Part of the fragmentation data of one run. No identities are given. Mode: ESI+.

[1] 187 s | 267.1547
large, over 25% at m/z 157.0618,168.1125,185.1234,205.0985,249.1121,250.1223,265.0967,265.1426,267.1576.
small, up to 25% at m/z 115.0561,116.0638,117.0716,129.0640,142.0748,145.0653,179.1417,179.8617,203.0645,209.1189,225.0424,231.1322,250.1474.

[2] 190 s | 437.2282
large, over 25% at m/z 183.0874,249.0974,263.1172,392.1335,437.2298.
small, up to 25% at m/z 189.8820,197.0741,233.0731,251.1245,267.1553,281.1300,297.1706,305.1004,322.0658,372.1369,377.1449,380.6550,391.1448,399.1446,399.2201,420.2323,435.1194.

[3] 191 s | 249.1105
large, over 25% at m/z 115.9638,119.0874,131.0889,144.0556,157.0894,161.0581,163.9734,175.0761,185.1173,190.0685,195.1037,230.1561,231.1036,233.0867,247.1286,249.1076.
small, up to 25% at m/z 153.0250,159.0789,186.1160,189.0957,193.1154,219.1108.

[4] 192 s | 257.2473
large, over 25% at m/z 121.1006,125.0974,136.0132,155.0728,159.1151,183.0200,193.0518,198.0616,211.1011,215.0435,219.0371,219.1402,235.9577,243.1461,253.7713,255.1200.
small, up to 25% at m/z 101.0469,201.1774.

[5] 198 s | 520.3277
large, over 25% at m/z 123.0469,177.0173,201.0957,206.0939,207.0833,219.1002,223.0707,227.1198,237.1107,241.0776,265.1813,267.1555,279.1515,309.1328,408.2586,424.1505,429.1867,461.3480,490.1310,490.3116,503.3076,508.9021.

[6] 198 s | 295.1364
large, over 25% at m/z 115.0542,133.0683,133.1021,152.0689,153.0916,155.1102,166.0727,177.0941,184.0881,201.0167,202.9147,214.0817,226.1520,231.0692,239.2285,254.1554,257.2499,273.1222,279.1432,280.0967,280.2400,293.1377.

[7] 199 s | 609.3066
large, over 25% at m/z 609.3101.
small, up to 25% at m/z 137.0621,143.0826,168.0714,223.1626,267.1292,283.1359,283.1760,303.0458,303.0978,311.1620,323.1567,335.1476,365.1448,367.1776,424.1501,455.0889,483.1626,493.1137,607.0423,607.2198,607.2581.

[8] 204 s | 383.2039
large, over 25% at m/z 101.0549,135.0817,180.9527,222.1173,251.1182,259.0363,268.0865,275.9912,279.0615,281.0767,285.2060,293.0302,303.9508,313.2158,315.0642,325.2060,331.1842,346.0864,347.1758,365.1629,367.1662,383.2050.

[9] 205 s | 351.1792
large, over 25% at m/z 76.0347,110.9748,167.0692,193.1293,195.0898,205.0179,209.1163,225.0964,235.0584,237.1104,248.9906,251.1213,293.1323,303.1116,305.0900,310.0815,313.0818,319.0973,333.1502,349.1180,349.1597,351.1755.

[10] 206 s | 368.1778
large, over 25% at m/z 103.0534,116.1499,139.0780,140.0491,157.1044,163.0699,213.1070,218.1249,234.9211,270.0388,279.1180,297.1053,299.1639,303.1324,305.1595,332.2716,333.1647,335.2168,349.1514,352.1479,365.1361,366.1842.

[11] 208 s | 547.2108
large, over 25% at m/z 547.2154.
small, up to 25% at m/z 136.9270,152.0404,202.1355,206.1308,227.0626,227.1496,237.0890,267.1613,268.1573,285.1421,303.1082,305.1282,307.1479,323.0524,371.0319,378.6810,382.1826,488.7083,543.3789,544.3444,545.2754.

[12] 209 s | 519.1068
large, over 25% at m/z 105.0736,121.1028,123.0445,152.0442,181.0517,187.0458,189.7888,215.0873,236.0818,249.0692,265.0546,267.1546,268.1582,275.1486,281.9749,299.0641,335.0420,340.1617,411.6594,437.1561,445.1028,504.5020.

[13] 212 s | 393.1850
large, over 25% at m/z 393.1880.
small, up to 25% at m/z 100.0768,119.0874,131.0912,145.0462,153.0914,155.0951,167.0683,169.0818,175.0761,193.0822,209.0817,231.7925,233.1125,251.7367,329.1877,352.1964,353.2056,357.2307,376.2607,391.1801,391.2746.

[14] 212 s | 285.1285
large, over 25% at m/z 91.0514,111.0818,114.0932,125.0573,135.0886,136.0805,137.0924,142.0773,153.1160,177.0436,181.0891,183.1092,191.1456,205.1262,211.0953,214.9413,225.1083,238.1566,240.0586,251.1276,265.2493,270.1368.

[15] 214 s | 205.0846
large, over 25% at m/z 103.0494,105.0329,115.0520,118.0732,165.0943,172.9679,173.0627,194.0876.
small, up to 25% at m/z 115.9783,175.0341,179.1527.

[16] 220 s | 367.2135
large, over 25% at m/z 365.1362,365.1924.
small, up to 25% at m/z 126.0990,131.0799,151.0251,167.1053,211.1331,226.1160,239.1438,243.1525,252.1224,253.1347,264.2486,283.1729,285.2566,303.8504,309.1652,349.1854,349.2187,350.2571,361.3469,364.7296.

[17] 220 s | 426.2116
large, over 25% at m/z 260.0850,383.1679,409.2110,415.2248,418.2439,423.1852,424.1354,426.2087.
small, up to 25% at m/z 167.0719,215.1371,245.0743,261.0714,267.1587,274.1065,283.1729,314.1254,345.1467,355.2288,390.2325,393.2710,404.1388,424.2124.

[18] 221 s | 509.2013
large, over 25% at m/z 110.0355,128.8495,140.0476,141.9517,142.0536,161.0177,181.0489,182.0453,199.0564,215.1428,228.1015,248.1372,266.1413,282.0586,283.1560,343.1051,344.0972,416.0729,492.7426,503.9077,507.2784,507.2924.

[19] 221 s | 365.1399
large, over 25% at m/z 345.1485,363.1805,365.1391.
small, up to 25% at m/z 95.0446,119.0831,148.1138,156.1255,158.9810,177.0913,188.0708,208.1131,231.0841,248.1403,253.1409,257.1721,260.0656,265.1422,271.0209,295.1429,325.0230,350.2607,363.2163.

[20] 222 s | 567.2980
large, over 25% at m/z 150.0676,199.0600,267.1505,321.1734,323.1844,343.1038,526.1609,556.3064,556.8223,565.3090,567.3019.
small, up to 25% at m/z 181.0441,279.1212,281.1366,301.1327,307.1479,438.2511,453.1081,491.1575,505.1816,564.7859,564.8307.

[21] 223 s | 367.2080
large, over 25% at m/z 125.0264,129.0982,155.1079,158.0740,161.0558,175.0290,229.1008,249.1071,261.2033,268.1781,309.1574,312.8287,313.1773,327.0934,330.2399,332.1364,333.2051,349.2072,351.0922,365.1354,365.1960,367.2071.

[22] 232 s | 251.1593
large, over 25% at m/z 107.0847,249.1427,251.1588.
small, up to 25% at m/z 98.9809,127.0732,135.1189,161.8005,179.9449,208.0845,209.0791,209.1107,229.9903,235.0648,249.1825.

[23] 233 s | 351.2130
large, over 25% at m/z 351.2176.
small, up to 25% at m/z 105.9076,128.0621,134.0428,171.0284,171.0935,190.1015,192.0686,209.0673,227.0956,237.1043,240.8457,260.9393,262.0916,275.1684,277.0966,283.1258,293.1364,327.0858,341.1352,349.1583,349.1831.

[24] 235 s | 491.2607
large, over 25% at m/z 249.1443,250.1380,253.1722,255.1585,280.1161,281.1197,287.1349,289.0977,304.2212,307.2000,309.1672,311.1687,328.1482,357.1025,399.1600,407.1325,468.2425,472.4641,479.7513,488.5907,488.9146,489.2581.

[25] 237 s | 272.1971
large, over 25% at m/z 90.1138,119.0809,135.0793,138.8645,143.0873,153.0692,160.0870,171.0804,178.1230,183.0765,197.0964,198.0336,213.1215,234.2261,257.2550,270.1826.
small, up to 25% at m/z 169.9719.

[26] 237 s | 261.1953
large, over 25% at m/z 95.0543,128.0644,130.9978,135.0446,139.1155,177.0912,183.1223,187.1383,205.1404,208.0239,216.0370,225.1561,227.1615,231.1506,242.1818,242.8668,259.1259.
small, up to 25% at m/z 175.1024,233.9459.

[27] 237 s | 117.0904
large, over 25% at m/z 103.0515,115.0520,117.0915.

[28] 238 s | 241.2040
large, over 25% at m/z 113.0646,127.0731,211.1330,241.2020.
small, up to 25% at m/z 137.0715,141.0496,156.1430,158.9685,161.0961,164.0805,167.0795,184.1447,185.0912,199.0967,200.0808,209.1221,221.0892,223.1627,225.1522,235.0219,239.0668,239.1530.

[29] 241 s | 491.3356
large, over 25% at m/z 105.0675,213.1157,247.0129,249.1436,268.0963,287.0847,294.8318,295.1908,336.2416,346.0641,355.2173,379.2196,409.2602,414.1102,437.1146,467.9201,473.2478,473.2956,474.5738,477.7268,479.5688,489.4786.

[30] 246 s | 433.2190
large, over 25% at m/z 102.0899,177.0380,179.0673,195.0758,196.0918,223.0971,226.1098,227.1075,233.0821,235.0950,236.1735,249.1423,265.1453,302.1317,307.1689,333.1573,343.1304,349.2001,379.1109,384.8251,431.1974,433.2247.

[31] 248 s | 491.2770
large, over 25% at m/z 491.2788.
small, up to 25% at m/z 95.0465,102.0677,132.0454,147.0401,150.0285,273.1349,280.1695,283.1624,285.2730,307.1858,313.1450,331.1784,346.0564,409.1471,468.4322,469.2596,469.9281,474.9203,476.2833,488.5935,489.5883.

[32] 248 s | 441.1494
large, over 25% at m/z 188.1061,192.8278,195.1147,207.0289,231.0083,257.1400,289.0741,309.1707,352.0468,365.1864,439.1981,439.2425,441.1521.
small, up to 25% at m/z 168.9704,181.1158,189.0572,269.0779,287.1249,303.1287,331.0426,379.1921,432.9753.

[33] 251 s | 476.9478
large, over 25% at m/z 75.9845,133.0883,155.0879,167.0565,180.9742,199.1315,221.1279,233.0794,243.1512,247.0766,259.1583,265.1716,267.1783,309.7000,337.1586,339.1826,391.2043,405.2560,424.1300,475.2502,475.2659,475.3318.

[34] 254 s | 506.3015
large, over 25% at m/z 201.1152,221.1386,232.1290,239.1251,243.1464,262.1495,280.1496,283.1625,287.1722,310.2007,315.1524,340.2203,398.6754,435.1110,448.2617,487.2502,489.0205,489.1262,503.2440,504.2545,504.5779,506.3030.

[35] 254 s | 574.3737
large, over 25% at m/z 113.0602,186.1106,224.9889,239.0543,257.8171,259.0778,276.1597,280.1596,298.1697,320.1719,336.2123,344.1266,353.1420,527.9612,528.3546,536.9489,571.9930,572.3102,572.5864,572.6197,572.6673,574.3776.

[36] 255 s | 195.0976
large, over 25% at m/z 137.1157,162.1156,195.0994.
small, up to 25% at m/z 107.0852,113.0539,119.0831,122.0970,135.0493,137.0574,140.9905,147.0668,149.0964,151.1130,161.1035,170.1485,183.0847,184.0770,193.0767.

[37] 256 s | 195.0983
large, over 25% at m/z 135.0483,143.0922,175.0315,195.0981.
small, up to 25% at m/z 107.0846,121.0678,133.0630,133.0883,151.1024,153.0940,161.8447,162.0600,170.1551,172.0739,177.0573,177.1205,178.9849,184.0853,190.8432,193.1171.

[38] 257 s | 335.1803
large, over 25% at m/z 335.1829.
small, up to 25% at m/z 102.1282,118.8965,125.0241,135.0471,138.8646,167.0616,170.9817,171.0103,181.0598,217.1561,222.1322,276.2063,279.1647,282.1255,289.1354,291.0779,292.0873,298.2044,303.1603,317.2018,333.2086.

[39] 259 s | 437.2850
large, over 25% at m/z 167.0949,208.0728,211.1329,219.0813,253.2421,265.1421,277.1065,305.1734,325.1449,335.1985,361.2369,381.2570,415.1273,417.1818,419.2699,434.9851,435.1961,435.2299,435.2675,437.2805.
small, up to 25% at m/z 159.0989,180.0461.

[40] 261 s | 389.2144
large, over 25% at m/z 213.1181,373.2228,389.2151.
small, up to 25% at m/z 102.0475,111.0795,171.1192,191.0675,201.1208,205.1286,206.1389,208.0551,214.8505,231.1259,242.0760,245.1377,249.1157,251.1712,330.2423,342.1093,356.2300,381.1630,387.1666.

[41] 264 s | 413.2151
large, over 25% at m/z 145.0990,158.1139,181.1187,183.0443,191.1429,207.0949,209.0990,227.1260,242.0766,253.1281,269.0911,275.1948,287.1352,299.1880,313.2333,336.2087,377.2484,394.2488,395.2928,411.2246,411.2718,413.2147.

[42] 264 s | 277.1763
large, over 25% at m/z 109.0709,147.9806,158.0688,158.2015,175.0683,204.0302,230.0022,235.1012,241.1577,248.0995,275.1189,275.2047,277.1759.
small, up to 25% at m/z 197.7761.

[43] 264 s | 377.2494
large, over 25% at m/z 149.0575,155.0654,159.0763,163.1156,198.1867,198.2298,211.1416,233.0852,247.1286,281.1767,295.1839,319.1151,319.1507,325.2167,357.2345,358.1937,359.2333,360.2812,361.1688,363.7076,375.2417,375.2842.

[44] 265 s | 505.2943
large, over 25% at m/z 80.9790,136.8525,188.1035,211.9841,219.1373,221.1188,227.1316,264.1272,265.1778,280.1631,313.1770,319.1472,344.0603,346.1790,395.2059,399.1129,425.2330,483.2589,487.2531,503.2253,503.2628,505.2922.

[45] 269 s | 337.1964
large, over 25% at m/z 221.1041,337.1945.
small, up to 25% at m/z 109.1041,132.0798,138.1080,139.1085,167.9140,175.1130,176.9218,199.0685,209.0526,211.0809,265.1875,276.1564,277.1330,284.1682,293.1319,311.1672,321.1414,334.2009,335.1038,335.2229.

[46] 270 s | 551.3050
large, over 25% at m/z 95.0504,109.1000,158.9458,161.9915,163.9810,220.0339,246.9221,247.1286,264.2484,317.9713,367.1813,387.1635,447.2005,453.2607,499.1205,507.6182,508.9823,547.1992,548.3278,549.0444,549.2811,549.3126.

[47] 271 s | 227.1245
large, over 25% at m/z 227.1281.
small, up to 25% at m/z 98.9432,100.9348,101.0589,123.0401,135.0516,135.1118,143.1088,163.1537,163.9377,186.9560,189.0820,193.1210,198.1541,198.1765,207.0348,208.1683,209.1594,211.1242,216.0897,225.1095,225.1591.

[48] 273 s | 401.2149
large, over 25% at m/z 125.0928,133.0329,183.1329,185.0855,196.0693,236.1182,243.0993,247.0908,285.1216,307.1581,308.1740,320.1039,321.1838,325.6652,341.0907,378.2508,381.2606,384.2081,386.1065,392.2040,399.1839,401.2136.

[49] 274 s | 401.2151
large, over 25% at m/z 114.0273,125.0947,156.0359,157.0844,171.0993,207.1321,209.1507,211.1676,291.1455,293.2072,304.7041,305.1246,321.9943,335.8073,337.1910,344.1265,367.2575,371.1736,383.2043,387.2256,399.1839,401.2145.

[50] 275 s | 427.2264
large, over 25% at m/z 427.2298.
small, up to 25% at m/z 105.0308,105.0676,123.0446,126.9901,138.9960,171.0780,207.1409,227.1287,228.1016,255.0954,272.0968,273.1024,277.0968,290.2432,304.2877,309.1432,335.1915,341.1464,391.2449,391.2868,425.2275.

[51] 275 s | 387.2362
large, over 25% at m/z 106.0368,149.8703,152.0860,161.0607,167.0436,191.0725,211.1348,218.0663,219.0991,227.1257,245.0400,258.0891,263.0916,323.2244,325.1487,359.2388,363.0931,371.1932,384.3376,385.2304,385.2707,387.2317.

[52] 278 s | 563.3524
large, over 25% at m/z 117.0051,122.0355,125.0997,247.0474,248.7836,276.1547,277.0968,291.0915,309.2307,310.1273,328.1416,365.1935,430.3460,431.2341,497.2729,519.4943,541.7891,545.3204,559.9650,560.2819,561.3216,563.3574.

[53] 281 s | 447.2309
large, over 25% at m/z 195.1031,222.0276,227.1249,275.1180,277.1753,289.1442,377.2520,418.1161,429.2516,445.2427,445.2735,447.2314.
small, up to 25% at m/z 139.1081,197.1350,275.0850,309.1105,319.1461,337.1463,376.2592,414.2344,430.2452,445.2176.

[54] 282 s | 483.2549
large, over 25% at m/z 103.0735,104.0823,167.0305,208.0755,219.1077,253.1438,270.0255,272.1260,299.1671,315.2264,349.1735,357.4336,366.2073,371.2195,371.8410,417.6817,426.2880,447.0823,447.3180,480.2572,481.3570,483.2559.

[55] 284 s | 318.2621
large, over 25% at m/z 105.0288,133.0905,141.0851,144.0151,150.0629,151.0617,161.1011,164.1188,175.1079,182.8640,199.1782,200.1766,205.1377,207.0979,209.1423,227.1137,245.0680,263.0786,273.1155,303.1707,316.6561,318.2617.

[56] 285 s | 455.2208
large, over 25% at m/z 455.2245.
small, up to 25% at m/z 104.8879,133.0995,135.1140,180.0060,207.0891,211.0894,237.1286,307.1339,333.2117,338.1747,350.8640,395.1976,398.6752,405.2393,416.1090,419.2725,423.4040,435.2187,453.1922,453.2531,453.2910.

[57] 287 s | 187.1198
large, over 25% at m/z 90.8862,114.0336,145.0677,167.0999,187.1210.

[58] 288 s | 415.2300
large, over 25% at m/z 413.2608,415.2330.
small, up to 25% at m/z 163.0394,171.1005,185.9912,227.1290,236.1063,241.0311,245.1458,261.1071,263.0882,271.1586,286.2018,296.9888,326.3915,359.2688,369.1787,371.2927,375.8165,397.2057,397.2303,399.2440.

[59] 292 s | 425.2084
large, over 25% at m/z 98.0682,115.0350,118.0473,141.0001,143.1113,173.0963,173.8565,211.1678,251.1216,257.2425,290.1313,294.0056,322.1983,326.6579,345.1504,379.1811,391.2357,407.2376,413.6975,423.1843,423.2318,423.2650.

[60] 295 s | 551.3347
large, over 25% at m/z 152.9829,158.0836,265.1385,283.1924,291.1864,295.8951,301.2118,307.1441,313.0391,335.1872,439.1594,440.0482,501.0648,506.1880,513.2247,531.2951,539.2881,542.4048,547.2217,547.4545,549.3022,549.3636.

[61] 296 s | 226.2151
large, over 25% at m/z 151.1105,175.1489,211.1631,226.2145.
small, up to 25% at m/z 113.0602,121.0655,127.0057,139.0779,141.0873,142.9707,149.0939,152.1079,153.0889,155.0554,167.1077,193.1588,204.0869,204.1324,205.0976,208.1014,209.1507,211.1907.

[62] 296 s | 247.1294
large, over 25% at m/z 107.0865,135.0539,146.9050,193.1015,205.1289,208.8975,211.0605,247.1267.
small, up to 25% at m/z 149.0526,182.9984,206.1364,229.1908.

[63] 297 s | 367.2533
large, over 25% at m/z 367.2545.
small, up to 25% at m/z 123.0467,125.0573,150.0944,187.1764,206.8686,259.1290,270.1269,283.1457,291.1591,309.2478,313.1838,344.8838,345.1795,347.2311,351.1512,357.6783,363.2558,365.1443,365.1971,365.2267,365.2813.

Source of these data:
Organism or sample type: Homo sapiens
Acquired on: maXis
Sample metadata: clinical group: healthy; extract: ethanol-water (1:1); material: skin swab; method: electrospray ionization (positive), C18 reverse phase, maXis Impact
Title: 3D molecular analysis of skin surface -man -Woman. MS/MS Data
